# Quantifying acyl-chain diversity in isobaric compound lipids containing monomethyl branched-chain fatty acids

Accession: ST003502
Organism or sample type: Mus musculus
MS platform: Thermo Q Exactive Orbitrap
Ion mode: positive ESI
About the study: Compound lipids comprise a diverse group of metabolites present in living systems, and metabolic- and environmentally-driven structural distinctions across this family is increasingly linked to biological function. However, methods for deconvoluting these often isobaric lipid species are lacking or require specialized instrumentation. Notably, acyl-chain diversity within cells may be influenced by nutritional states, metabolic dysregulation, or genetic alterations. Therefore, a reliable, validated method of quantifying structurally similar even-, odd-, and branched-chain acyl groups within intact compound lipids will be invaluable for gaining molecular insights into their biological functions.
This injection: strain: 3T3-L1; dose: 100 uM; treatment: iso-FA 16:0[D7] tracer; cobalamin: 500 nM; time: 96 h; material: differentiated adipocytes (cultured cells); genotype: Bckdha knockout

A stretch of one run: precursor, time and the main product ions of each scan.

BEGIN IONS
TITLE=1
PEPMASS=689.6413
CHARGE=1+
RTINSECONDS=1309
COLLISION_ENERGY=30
51.9986 49
66.0948 52
92.0073 100
120.9989 71
249.8884 61
END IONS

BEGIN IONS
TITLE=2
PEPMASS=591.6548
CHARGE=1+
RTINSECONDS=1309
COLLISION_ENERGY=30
55.9546 2
61.0092 3
92.0077 3
129.0185 2
565.4982 3
591.6550 100
END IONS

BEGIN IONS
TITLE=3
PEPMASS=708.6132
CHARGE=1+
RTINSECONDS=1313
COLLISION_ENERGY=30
60.0564 29
88.1118 92
92.0115 100
92.0853 35
171.9487 39
222.7943 33
577.9835 38
END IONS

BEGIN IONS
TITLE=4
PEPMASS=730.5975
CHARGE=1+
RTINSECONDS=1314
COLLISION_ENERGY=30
60.0784 47
64.0582 43
71.0491 76
73.0077 47
81.0704 77
93.0700 57
95.0855 82
105.0703 52
107.0859 50
108.0789 52
119.1526 56
121.1011 64
145.1012 56
312.9329 51
345.9971 55
383.3174 77
457.3329 100
470.2515 52
END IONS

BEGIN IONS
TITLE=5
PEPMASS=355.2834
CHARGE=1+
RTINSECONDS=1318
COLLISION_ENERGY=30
57.0699 62
67.9356 25
71.0490 100
71.0852 57
81.0697 26
85.1007 27
91.0573 34
92.0069 36
92.0113 28
95.0852 48
102.1212 31
174.0117 26
191.2404 25
199.1935 26
202.2500 27
214.2096 28
219.2517 28
219.8841 27
237.1543 30
355.2805 54
END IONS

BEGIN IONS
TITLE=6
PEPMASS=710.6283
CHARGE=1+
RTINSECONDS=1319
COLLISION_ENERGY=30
57.0698 7
74.0963 100
END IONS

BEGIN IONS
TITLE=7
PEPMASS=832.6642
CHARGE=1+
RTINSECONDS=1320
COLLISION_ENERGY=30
67.0546 47
92.0116 94
187.8327 46
294.0885 52
427.2260 54
596.3715 50
832.6655 100
END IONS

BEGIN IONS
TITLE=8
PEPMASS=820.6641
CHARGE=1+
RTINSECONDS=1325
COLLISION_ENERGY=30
67.9577 8
68.0091 8
75.9906 8
92.0077 15
92.0124 11
184.0740 13
474.1057 10
547.4682 22
549.4792 34
549.5622 11
580.4039 12
820.6622 100
END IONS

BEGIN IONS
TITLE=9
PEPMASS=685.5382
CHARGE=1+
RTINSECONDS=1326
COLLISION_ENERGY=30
74.0964 74
79.9988 17
92.0085 74
103.0731 20
112.1338 20
346.0007 23
429.3015 26
509.1778 30
605.4005 24
630.4778 28
658.0240 23
685.5441 100
END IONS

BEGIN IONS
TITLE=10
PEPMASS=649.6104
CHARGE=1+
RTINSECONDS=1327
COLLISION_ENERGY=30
57.0699 71
71.0491 48
71.0854 41
81.0698 45
95.0857 30
109.1010 49
128.8353 31
147.1166 36
188.1806 32
200.7829 35
227.1079 34
272.2756 36
348.1824 38
369.2985 90
376.3405 42
383.3150 53
390.3577 62
443.2969 35
544.5269 100
END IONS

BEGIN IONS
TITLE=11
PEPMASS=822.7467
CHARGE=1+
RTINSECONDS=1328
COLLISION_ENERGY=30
86.0964 9
92.0111 9
184.0728 100
END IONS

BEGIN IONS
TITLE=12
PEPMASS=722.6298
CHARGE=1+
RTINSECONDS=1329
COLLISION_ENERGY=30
60.0807 51
89.0594 60
92.0086 100
98.0957 28
282.7823 33
326.8463 35
340.2206 35
344.2762 30
407.9352 30
679.2393 41
END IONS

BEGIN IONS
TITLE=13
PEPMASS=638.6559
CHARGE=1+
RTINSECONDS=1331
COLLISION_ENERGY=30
92.0080 15
102.1275 19
105.0774 6
130.9877 5
271.3115 13
272.3142 12
309.3243 37
310.3105 100
310.3446 9
327.3363 29
386.8846 5
404.6738 6
409.2858 7
593.5919 7
END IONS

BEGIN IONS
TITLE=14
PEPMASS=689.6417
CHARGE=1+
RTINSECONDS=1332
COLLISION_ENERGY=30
57.0698 50
67.0541 31
83.0854 37
92.0074 87
92.0132 60
95.0856 70
100.0865 30
109.1010 55
121.1014 34
127.1114 46
418.3882 100
444.4062 64
446.4245 47
528.4951 54
641.0257 32
END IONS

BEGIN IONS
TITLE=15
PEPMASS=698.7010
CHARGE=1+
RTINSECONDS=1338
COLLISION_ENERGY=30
74.0962 100
102.1275 47
206.8580 49
332.3664 49
560.9080 44
582.0908 41
END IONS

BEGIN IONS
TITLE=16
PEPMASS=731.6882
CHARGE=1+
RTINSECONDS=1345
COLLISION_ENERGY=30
60.0809 100
89.0804 10
92.0086 10
239.0360 12
264.7817 9
357.3409 12
360.8380 13
482.1272 11
566.5195 11
696.1652 13
END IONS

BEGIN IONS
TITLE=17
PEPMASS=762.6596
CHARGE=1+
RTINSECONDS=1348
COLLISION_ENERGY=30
55.0327 23
92.0082 100
97.9051 29
118.9858 32
192.9090 29
589.4840 33
709.6547 37
END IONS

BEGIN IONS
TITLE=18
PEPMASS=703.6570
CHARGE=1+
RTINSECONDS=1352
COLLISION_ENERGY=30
57.0699 38
81.0696 68
83.0855 45
85.1007 55
95.0856 78
161.8000 39
379.9415 49
423.3459 100
432.4062 100
495.2615 55
END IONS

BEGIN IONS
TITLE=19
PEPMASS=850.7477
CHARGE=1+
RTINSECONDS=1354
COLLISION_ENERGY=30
69.0700 30
81.0695 26
85.1010 37
95.0852 45
97.1011 31
109.1006 30
121.0997 23
123.1166 35
167.0009 29
212.1821 30
255.2216 27
302.7486 31
416.3223 30
587.4600 34
705.3906 30
850.7417 100
END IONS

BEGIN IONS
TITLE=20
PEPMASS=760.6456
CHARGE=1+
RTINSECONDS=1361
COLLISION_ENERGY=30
67.0541 45
74.0967 42
81.0698 100
92.0103 63
95.0302 40
95.0852 91
97.1002 47
109.1010 45
121.1022 82
162.1695 39
184.0732 99
188.2043 45
311.2589 61
396.9801 58
489.3944 86
514.7794 46
575.5913 57
648.5875 49
END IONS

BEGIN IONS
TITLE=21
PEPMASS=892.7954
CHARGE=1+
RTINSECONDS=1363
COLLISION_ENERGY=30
74.0960 79
92.0095 79
278.9318 73
294.2424 87
371.9518 81
603.0580 100
END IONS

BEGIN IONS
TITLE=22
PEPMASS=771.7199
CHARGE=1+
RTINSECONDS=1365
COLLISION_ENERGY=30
55.0285 67
58.9138 54
59.9307 54
60.9340 63
63.9843 57
76.9279 62
92.0094 100
240.7368 85
255.0784 81
330.3432 80
349.0372 77
429.8749 89
END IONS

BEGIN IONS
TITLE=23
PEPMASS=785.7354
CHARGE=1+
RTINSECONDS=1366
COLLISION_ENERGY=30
60.0808 100
74.9280 10
92.0087 43
94.9100 10
239.7907 11
239.9843 11
353.1808 12
418.9688 12
447.5416 12
632.3270 12
END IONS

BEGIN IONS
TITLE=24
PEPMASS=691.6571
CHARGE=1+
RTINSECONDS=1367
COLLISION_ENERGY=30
57.0698 72
71.0851 49
88.1115 30
92.0081 90
95.0852 57
109.1009 32
152.9550 31
439.3755 31
446.4177 100
505.1796 32
513.5524 31
530.5124 46
541.7947 36
END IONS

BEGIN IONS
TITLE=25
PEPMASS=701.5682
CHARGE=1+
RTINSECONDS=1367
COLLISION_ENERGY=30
57.0700 33
92.0074 90
387.4283 29
582.7911 29
701.5613 100
END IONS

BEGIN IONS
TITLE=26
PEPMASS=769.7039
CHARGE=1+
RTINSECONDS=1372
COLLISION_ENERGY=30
67.0541 47
69.0697 50
81.0696 41
92.0067 58
92.0116 73
95.0852 83
97.1013 37
109.1004 56
121.1011 62
123.1170 38
143.9690 37
216.8999 34
226.0818 39
338.6815 42
472.4353 83
491.4147 44
498.4489 100
506.4588 51
515.5182 42
526.4833 83
573.4814 43
676.9857 41
END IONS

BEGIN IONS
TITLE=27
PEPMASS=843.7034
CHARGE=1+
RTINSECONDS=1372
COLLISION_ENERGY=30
72.9730 18
74.0770 17
81.0695 48
83.0852 28
95.0852 26
98.8857 19
108.0709 20
184.0730 52
184.2211 19
246.0266 18
267.7736 22
329.9398 24
587.4615 28
589.9205 22
599.3194 24
843.7003 100
END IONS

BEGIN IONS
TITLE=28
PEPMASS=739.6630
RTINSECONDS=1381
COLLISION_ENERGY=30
51.9615 30
74.9591 28
92.0079 100
96.9062 28
103.9159 31
END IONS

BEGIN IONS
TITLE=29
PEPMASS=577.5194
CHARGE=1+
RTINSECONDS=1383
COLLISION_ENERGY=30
57.0700 80
71.0854 49
81.0698 65
83.0852 80
93.0366 43
95.0852 100
109.1010 61
149.1328 34
149.8216 32
206.0115 32
272.0035 36
313.1617 38
346.7366 34
355.1149 36
454.6923 33
558.6290 44
577.5134 78
END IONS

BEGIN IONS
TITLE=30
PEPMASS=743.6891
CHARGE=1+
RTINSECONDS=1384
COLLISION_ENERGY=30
57.0698 31
69.0695 42
83.0851 51
92.0058 62
92.0115 100
107.0850 42
109.1004 40
135.1162 48
285.2467 45
297.6857 41
316.1634 43
463.3796 59
556.5316 75
594.6298 42
628.0334 41
END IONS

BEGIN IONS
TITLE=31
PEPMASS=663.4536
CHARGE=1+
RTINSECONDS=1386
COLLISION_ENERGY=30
50.0062 14
57.0699 24
92.0065 45
92.0124 33
216.2656 20
346.8592 19
383.1342 24
439.2008 72
495.2628 100
551.3276 37
652.8616 24
END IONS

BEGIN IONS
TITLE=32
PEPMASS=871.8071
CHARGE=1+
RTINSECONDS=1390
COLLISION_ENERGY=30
67.0544 29
81.0698 60
95.0852 44
97.1015 30
102.9806 27
109.1005 50
110.0012 27
112.0643 26
135.1174 33
212.1501 32
296.8144 33
558.5449 100
591.4910 39
598.5349 55
END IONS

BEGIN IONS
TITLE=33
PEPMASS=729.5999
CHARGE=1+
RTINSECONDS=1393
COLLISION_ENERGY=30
81.0695 33
85.0912 25
168.8831 31
212.1239 29
483.4040 33
597.7133 30
649.5978 31
729.5926 100
END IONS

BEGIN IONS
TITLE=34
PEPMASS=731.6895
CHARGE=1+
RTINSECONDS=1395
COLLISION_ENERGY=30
95.0853 78
120.8840 75
373.3092 79
451.3810 100
694.5549 90
END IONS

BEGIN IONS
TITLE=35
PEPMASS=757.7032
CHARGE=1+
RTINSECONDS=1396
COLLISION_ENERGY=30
69.0697 43
74.0787 22
75.1070 25
81.0698 49
83.0852 37
93.0702 28
95.0853 71
109.1010 25
110.1071 26
132.1501 22
196.2135 23
233.9209 24
472.4367 35
486.4523 38
556.5270 57
691.5444 28
757.6942 100
END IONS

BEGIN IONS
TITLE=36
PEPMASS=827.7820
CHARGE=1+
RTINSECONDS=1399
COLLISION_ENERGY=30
65.6865 3
72.7186 3
74.0963 100
88.1121 3
92.0094 4
134.7038 3
500.6166 4
END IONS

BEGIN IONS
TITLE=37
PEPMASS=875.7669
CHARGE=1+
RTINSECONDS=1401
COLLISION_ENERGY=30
67.0542 100
69.0697 36
81.0700 62
83.0858 55
89.9553 34
95.0856 86
97.1010 44
109.1014 99
239.9344 36
248.7909 40
362.3315 36
456.1486 32
465.3572 56
471.9928 39
474.4196 58
556.5317 79
623.4166 37
END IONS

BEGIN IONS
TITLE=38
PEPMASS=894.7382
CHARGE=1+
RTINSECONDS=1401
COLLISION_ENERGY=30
67.0541 53
69.0697 45
74.0961 45
83.0852 53
92.0089 97
95.0852 94
102.9667 38
109.1010 100
142.1724 37
262.1375 38
350.3726 45
381.8528 45
510.0399 47
615.1171 51
615.2100 53
END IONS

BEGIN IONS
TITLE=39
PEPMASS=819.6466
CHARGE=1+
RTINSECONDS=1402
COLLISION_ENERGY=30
92.0108 87
174.1566 33
315.8146 35
369.6816 31
406.3922 29
435.3499 29
463.3937 33
529.1535 29
787.0714 33
819.6377 100
END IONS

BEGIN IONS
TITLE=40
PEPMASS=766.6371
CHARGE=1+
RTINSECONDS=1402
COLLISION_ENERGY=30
56.0151 26
65.8995 26
92.0087 100
92.0137 31
102.1279 61
143.8608 35
226.2241 32
482.2553 36
END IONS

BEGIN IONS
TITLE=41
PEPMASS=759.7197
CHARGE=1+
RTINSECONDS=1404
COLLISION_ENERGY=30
54.7992 54
61.7754 56
92.0087 100
93.0540 72
96.7778 60
108.7999 63
212.5843 70
END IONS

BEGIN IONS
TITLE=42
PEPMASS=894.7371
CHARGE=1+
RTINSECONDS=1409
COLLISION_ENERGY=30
67.0541 54
69.0698 42
81.0697 83
83.0852 57
92.0093 96
95.0853 72
97.1009 67
109.1009 100
121.1011 26
406.8020 27
412.4077 30
421.3262 32
465.3540 37
569.2406 28
575.4998 53
656.7296 30
835.8112 37
END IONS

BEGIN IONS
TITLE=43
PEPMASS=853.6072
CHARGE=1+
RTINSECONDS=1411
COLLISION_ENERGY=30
74.0962 74
80.9476 100
115.9871 11
272.0539 16
327.3817 13
507.4484 14
696.3633 14
795.6359 30
END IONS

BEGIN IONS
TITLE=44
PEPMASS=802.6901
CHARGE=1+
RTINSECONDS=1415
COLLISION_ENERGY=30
57.0700 52
63.9852 27
67.0543 56
69.0699 37
71.9021 27
74.0963 45
79.0539 34
81.0698 84
83.0852 86
85.1007 36
92.0077 34
95.0852 100
121.1010 71
135.1161 65
169.1688 31
200.8884 31
212.8598 38
354.1344 35
547.4692 75
548.4674 37
802.6827 98
END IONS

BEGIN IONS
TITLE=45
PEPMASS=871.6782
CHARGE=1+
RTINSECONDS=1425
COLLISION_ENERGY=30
67.0540 16
72.0176 18
85.1009 22
95.0856 26
102.1272 55
121.1010 21
129.1320 22
130.9601 20
131.0050 16
238.8932 21
266.1107 19
275.3264 18
368.8554 19
406.3544 18
643.4651 41
871.6700 100
END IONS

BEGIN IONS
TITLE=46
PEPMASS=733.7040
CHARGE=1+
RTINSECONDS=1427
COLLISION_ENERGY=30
57.0698 72
71.0852 70
85.1013 41
95.0851 41
141.1268 49
184.0749 33
192.2313 30
262.9854 29
271.2162 32
442.2548 31
453.3929 72
460.4339 100
558.5433 62
563.2100 33
END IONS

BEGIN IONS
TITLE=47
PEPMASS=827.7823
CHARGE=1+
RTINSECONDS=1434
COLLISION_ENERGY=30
92.0116 100
98.1266 28
122.0195 33
215.0034 35
326.3151 35
377.2385 33
END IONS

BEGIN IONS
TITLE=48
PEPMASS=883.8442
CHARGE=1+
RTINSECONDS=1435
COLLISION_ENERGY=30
85.1009 7
102.1275 100
END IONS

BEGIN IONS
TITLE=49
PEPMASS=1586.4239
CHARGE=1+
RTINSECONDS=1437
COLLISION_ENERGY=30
222.1058 3
235.8591 3
460.1377 4
483.4389 4
550.4819 8
569.4473 4
804.7088 100
812.8641 4
1361.9011 5
END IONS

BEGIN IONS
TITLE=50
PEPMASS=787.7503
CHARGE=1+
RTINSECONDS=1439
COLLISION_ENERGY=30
92.0058 44
92.0111 100
96.0667 38
163.9692 35
184.0706 43
203.0141 34
END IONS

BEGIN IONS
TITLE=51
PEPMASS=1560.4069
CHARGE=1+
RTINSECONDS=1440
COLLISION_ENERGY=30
127.1427 4
130.3745 3
166.7773 5
354.6399 5
412.3710 7
433.8228 6
459.1516 6
528.5023 7
541.4251 7
556.5377 8
778.6875 62
804.7107 100
1222.8895 8
END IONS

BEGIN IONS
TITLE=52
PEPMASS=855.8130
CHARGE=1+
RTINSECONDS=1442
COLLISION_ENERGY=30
74.0963 100
END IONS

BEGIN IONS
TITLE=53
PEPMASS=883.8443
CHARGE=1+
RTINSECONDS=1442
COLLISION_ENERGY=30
74.0962 4
85.1011 4
102.1275 100
END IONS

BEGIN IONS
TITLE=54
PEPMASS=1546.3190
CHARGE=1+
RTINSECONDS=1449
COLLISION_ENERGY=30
108.5079 18
109.2246 18
110.4657 17
164.4136 21
193.2015 24
225.2336 19
274.7727 22
521.4512 33
661.9210 26
771.6459 65
772.6474 42
797.6720 100
798.6624 85
801.0758 26
1289.4460 31
END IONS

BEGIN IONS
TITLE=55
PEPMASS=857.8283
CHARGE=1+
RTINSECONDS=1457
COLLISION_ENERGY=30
88.1118 100
END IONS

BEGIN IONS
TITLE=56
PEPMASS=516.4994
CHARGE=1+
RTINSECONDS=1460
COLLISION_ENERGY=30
57.0699 71
67.0541 29
71.0852 25
81.0698 35
85.1010 34
95.0852 44
109.1004 27
110.1071 28
120.9635 21
167.8081 23
308.9296 24
516.4995 100
END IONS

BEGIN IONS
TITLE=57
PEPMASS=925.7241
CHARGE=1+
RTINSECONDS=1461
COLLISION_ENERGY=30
74.0958 13
81.0697 17
92.0076 25
92.0118 18
95.0849 21
97.1013 18
98.0783 15
105.0434 16
121.1005 18
351.2305 29
452.1004 16
561.4000 17
574.5587 18
597.4736 25
603.7980 18
643.4659 31
671.4940 20
718.6534 17
925.7167 100
END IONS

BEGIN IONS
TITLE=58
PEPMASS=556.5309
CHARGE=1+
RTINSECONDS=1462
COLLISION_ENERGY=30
57.0702 38
67.0544 48
81.0698 68
83.0851 53
88.1118 42
92.0085 51
95.0853 76
101.1258 42
109.1010 66
112.0107 44
299.7337 52
522.4737 46
556.5324 100
END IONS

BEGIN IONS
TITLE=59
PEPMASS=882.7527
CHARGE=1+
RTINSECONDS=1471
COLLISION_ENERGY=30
67.0541 19
69.0697 23
81.0698 41
83.0854 21
88.1119 19
91.0540 28
92.0082 41
93.0694 21
94.9214 15
95.0853 42
97.1013 25
109.1005 25
119.0852 15
121.1011 21
135.1155 17
161.8722 15
285.0396 17
391.3538 18
440.2029 19
563.4965 27
578.5118 19
882.7587 100
END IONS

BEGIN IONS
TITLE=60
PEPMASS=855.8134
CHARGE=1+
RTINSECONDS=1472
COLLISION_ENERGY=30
88.1117 31
92.0112 100
95.0849 28
111.0521 31
232.7515 30
401.7488 33
459.4553 29
484.1547 34
534.2495 34
584.5566 41
629.6970 37
END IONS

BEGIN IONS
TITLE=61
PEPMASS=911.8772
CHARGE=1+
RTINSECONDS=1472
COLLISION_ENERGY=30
85.1006 5
102.1275 100
END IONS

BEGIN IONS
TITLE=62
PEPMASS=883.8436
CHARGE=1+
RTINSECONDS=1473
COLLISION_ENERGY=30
74.0963 100
END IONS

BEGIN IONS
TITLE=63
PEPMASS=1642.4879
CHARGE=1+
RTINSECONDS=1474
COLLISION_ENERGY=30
547.4685 4
556.5263 12
557.5352 4
569.4508 10
570.4594 6
578.5144 15
579.5146 9
832.7345 99
833.7390 100
END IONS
